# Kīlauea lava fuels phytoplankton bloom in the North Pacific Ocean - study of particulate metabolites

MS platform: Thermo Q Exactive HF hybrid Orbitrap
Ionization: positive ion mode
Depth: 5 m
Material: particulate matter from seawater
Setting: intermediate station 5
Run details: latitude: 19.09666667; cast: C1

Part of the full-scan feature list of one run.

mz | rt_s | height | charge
134.097 | 492 | 3.2e4 | -
180.574 | 492 | 5.3e4 | -
228.105 | 492 | 3.9e4 | -
317.091 | 492 | 3.2e4 | -
188.563 | 492 | 3.7e5 | -
167.548 | 492 | 1.3e5 | -
199.181 | 492 | 1.1e5 | -
181.090 | 492 | 1.0e5 | -
216.094 | 492 | 8.3e4 | -
148.112 | 492 | 8.1e4 | -
274.090 | 492 | 7.4e4 | -
293.999 | 492 | 6.7e4 | -
228.232 | 492 | 6.7e4 | -
181.072 | 492 | 5.3e4 | -
199.054 | 492 | 4.5e4 | -
189.065 | 492 | 3.7e4 | -
331.248 | 492 | 3.7e4 | -
107.086 | 492 | 3.2e4 | -
119.069 | 493 | 4.3e5 | -
95.050 | 493 | 3.9e5 | -
279.159 | 493 | 9.8e4 | -
172.153 | 493 | 6.4e4 | -
222.622 | 493 | 5.5e4 | -
320.057 | 493 | 3.7e4 | -
195.050 | 493 | 3.7e4 | -
182.027 | 493 | 3.2e4 | -
209.077 | 493 | 1.5e5 | -
215.089 | 493 | 1.3e5 | -
102.092 | 493 | 8.1e4 | -
187.126 | 493 | 5.2e4 | -
180.574 | 493 | 5.0e4 | -
131.035 | 493 | 4.4e4 | -
283.142 | 493 | 3.8e4 | -
230.248 | 493 | 3.4e4 | -
340.090 | 493 | 3.3e4 | -
214.064 | 493 | 3.3e4 | -
181.122 | 493 | 3.2e4 | -
190.058 | 493 | 6.5e4 | -
226.199 | 493 | 4.6e4 | -
140.143 | 493 | 3.3e4 | -
